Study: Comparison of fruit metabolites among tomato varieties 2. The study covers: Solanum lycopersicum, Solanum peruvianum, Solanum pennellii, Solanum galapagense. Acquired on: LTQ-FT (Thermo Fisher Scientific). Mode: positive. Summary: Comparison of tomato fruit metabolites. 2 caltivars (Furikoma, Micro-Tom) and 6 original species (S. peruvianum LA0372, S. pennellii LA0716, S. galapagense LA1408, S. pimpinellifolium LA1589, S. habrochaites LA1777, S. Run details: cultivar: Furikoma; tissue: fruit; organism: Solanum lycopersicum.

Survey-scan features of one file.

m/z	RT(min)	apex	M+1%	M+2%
810.398	7.99	3.3e4	-	-
308.087	7.99	1.2e4	-	-
1147.754	7.99	7.4e3	-	-
541.280	7.99	6.8e3	-	-
159.113	7.99	5.4e3	-	-
1101.727	7.99	5.3e3	-	-
540.946	8.02	2.7e4	-	-
195.088	8.02	1.3e4	-	-
236.184	8.05	3.0e4	-	-
753.065	8.07	4.6e3	-	-
609.239	8.07	3.9e3	-	-
377.034	8.07	3.5e3	-	-
381.035	8.10	1.4e4	-	-
143.118	8.10	7.6e3	-	-
198.185	8.13	1.4e4	-	-
540.604	8.13	6.5e3	-	-
1102.664	8.13	5.7e3	-	-
218.066	8.16	1.7e4	-	-
244.093	8.21	1.9e4	-	-
224.186	8.21	9.2e3	-	-
142.097	8.21	7.1e3	-	-
250.209	8.21	6.0e3	-	-
611.272	8.21	5.0e3	-	-
1146.754	8.24	5.9e3	-	-
236.181	8.24	3.1e3	-	-
294.264	8.29	3.0e4	-	-
266.232	8.29	2.6e4	26	-
244.093	8.32	2.2e4	-	-
218.066	8.32	2.0e4	-	-
195.088	8.32	1.5e4	-	-
239.211	8.32	3.8e3	-	-
177.039	8.38	1.3e4	-	-
163.060	8.38	4.7e3	-	-
172.169	8.38	4.4e3	-	-
218.066	8.40	2.1e4	-	-
308.000	8.40	1.1e4	-	-
249.204	8.40	5.8e3	-	-
266.233	8.43	2.3e4	-	-
348.070	8.43	1.2e4	-	-
382.029	8.48	9.2e3	-	-
785.312	8.48	8.4e3	-	-
834.908	8.51	4.7e3	-	-
324.207	8.54	1.4e4	-	-
195.088	8.54	1.2e4	-	-
229.143	8.54	4.6e3	-	-
469.353	8.57	1.4e4	-	-
812.418	8.57	9.5e3	-	-
810.933	8.57	9.1e3	-	-
609.240	8.59	4.6e3	-	-
198.185	8.62	1.7e4	-	-
195.088	8.65	1.4e4	-	-
610.210	8.65	8.6e3	-	-
551.853	8.68	8.7e3	-	-
812.380	8.68	2.6e3	-	-
207.159	8.71	1.2e4	-	-
810.878	8.71	9.0e3	-	-
1102.665	8.71	5.8e3	-	-
378.038	8.74	2.1e4	-	-
376.042	8.74	2.0e4	-	-
1118.720	8.74	1.4e4	-	-
810.432	8.74	1.3e4	-	-
235.170	8.74	2.9e3	-	-
811.380	8.89	5.3e3	-	-
239.212	8.89	4.5e3	-	-
198.185	8.92	1.6e4	-	-
382.029	8.92	9.7e3	-	-
143.118	8.92	8.5e3	-	-
612.208	8.92	7.4e3	-	-
1147.754	8.92	6.3e3	-	-
755.062	8.92	6.0e3	-	-
379.043	8.95	3.8e3	-	-
294.264	8.98	3.0e4	-	-
541.281	8.98	1.1e4	-	-
380.042	8.98	5.4e3	-	-
610.303	8.98	3.9e3	-	-
1146.752	9.01	1.0e4	-	-
150.058	9.01	8.3e3	-	-
819.414	9.01	6.5e3	-	-
308.094	9.01	5.3e3	-	-
810.446	9.01	5.2e3	-	-
268.061	9.03	5.5e3	-	-
379.033	9.03	4.4e3	-	-
198.185	9.06	1.5e4	-	-
470.357	9.06	5.8e3	-	-
308.086	9.06	5.8e3	-	-
375.967	9.06	3.6e3	-	-
381.035	9.12	1.3e4	-	-
287.222	9.12	7.6e3	-	-
168.066	9.12	5.8e3	-	-
553.595	9.12	5.4e3	-	-
142.097	9.15	5.1e3	-	-
294.264	9.18	2.8e4	-	-
224.186	9.18	7.8e3	-	-
150.058	9.18	5.3e3	-	-
545.943	9.18	5.0e3	-	-
382.029	9.21	8.9e3	-	-
172.169	9.21	4.5e3	-	-
236.184	9.24	3.1e4	-	-
811.917	9.24	2.7e4	-	-
266.233	9.24	2.4e4	-	-
469.354	9.24	1.9e4	-	-
1119.725	9.24	9.6e3	-	-
309.997	9.24	8.3e3	-	-
609.239	9.24	4.8e3	-	-
810.342	9.24	4.3e3	-	-
235.179	9.27	1.5e4	-	-
834.909	9.27	5.2e3	-	-
250.209	9.30	7.4e3	-	-
607.264	9.30	6.5e3	-	-
540.946	9.33	2.4e4	-	-
469.348	9.33	4.8e3	-	-
198.185	9.36	1.5e4	-	-
195.088	9.36	1.4e4	-	-
810.934	9.42	9.5e3	-	-
309.998	9.42	8.5e3	-	-
176.013	9.42	5.3e3	-	-
610.302	9.42	4.3e3	-	-
207.159	9.45	1.4e4	-	-
834.407	9.45	6.9e3	-	-
294.261	9.45	2.9e3	-	-
381.035	9.48	1.6e4	-	-
541.281	9.48	9.5e3	-	-
625.276	9.48	6.0e3	-	-
378.038	9.51	1.9e4	-	-
1102.664	9.51	4.7e3	-	-
553.261	9.51	4.4e3	-	-
610.211	9.54	8.7e3	-	-
249.208	9.54	3.6e3	-	-
198.185	9.57	1.5e4	-	-
195.088	9.57	1.4e4	-	-
309.998	9.57	9.8e3	-	-
810.877	9.62	9.8e3	-	-
380.041	9.62	4.2e3	-	-
377.042	9.65	3.6e4	-	-
281.008	9.65	8.7e3	-	-
540.604	9.65	5.1e3	-	-
810.948	9.65	4.9e3	-	-
579.269	9.65	3.1e3	-	-
236.184	9.68	3.0e4	-	-
195.088	9.68	1.7e4	-	-
172.170	9.68	5.8e3	-	-
252.217	9.71	1.2e4	-	-
551.351	9.71	1.1e4	-	-
641.271	9.71	3.0e3	-	-
540.097	9.74	2.4e4	-	-
210.061	9.74	1.6e4	-	-
469.354	9.74	6.5e3	-	-
382.029	9.77	9.6e3	-	-
1101.661	9.77	7.2e3	-	-
409.019	9.79	2.3e4	-	-
378.040	9.79	1.8e4	-	-
379.033	9.79	7.5e3	-	-
378.050	9.79	7.1e3	-	-
279.159	9.79	6.0e3	-	-
402.086	9.82	1.1e4	-	-
309.998	9.82	1.0e4	-	-
322.035	9.82	6.4e3	-	-
193.034	9.85	3.5e4	-	-
230.990	9.85	1.5e4	-	-
143.118	9.85	8.5e3	-	-
385.061	9.88	3.1e4	-	-
376.042	9.88	2.3e4	-	-
380.041	9.88	3.9e3	-	-
308.001	9.91	1.2e4	-	-
1002.942	9.91	1.2e4	-	-
541.281	9.91	8.5e3	-	-
427.030	9.91	6.6e3	-	-
601.036	9.91	5.1e3	-	-
294.265	9.94	1.9e4	-	-
308.021	9.94	1.7e4	-	-
601.046	9.97	2.5e4	-	-
907.431	9.97	1.0e4	-	-
211.064	9.97	7.1e3	-	-
810.935	9.97	5.0e3	-	-
407.031	9.97	4.9e3	-	-
409.015	10.00	9.8e3	-	-
410.023	10.00	8.8e3	-	-
625.275	10.00	6.1e3	-	-
409.025	10.00	3.4e3	-	-
801.307	10.03	2.1e4	45	-
437.973	10.03	1.9e4	-	-
230.990	10.03	1.8e4	-	-
631.008	10.03	1.8e4	31	-
238.092	10.03	1.4e4	-	-
423.017	10.03	1.2e4	-	-
823.035	10.03	9.9e3	-	-
500.550	10.03	9.4e3	-	-
799.105	10.03	8.6e3	-	-
1495.777	10.03	7.6e3	-	-
404.030	10.03	4.3e3	-	-
577.088	10.06	2.6e4	19	-
324.207	10.06	1.5e4	-	-
407.043	10.06	1.3e4	-	-
700.062	10.06	1.3e4	-	-
500.041	10.06	5.3e3	-	-
1153.169	10.09	3.6e4	56	-
500.048	10.09	3.6e4	-	-
1249.182	10.09	2.7e4	79	-
1153.670	10.09	1.9e4	105	-
692.075	10.09	1.6e4	-	-
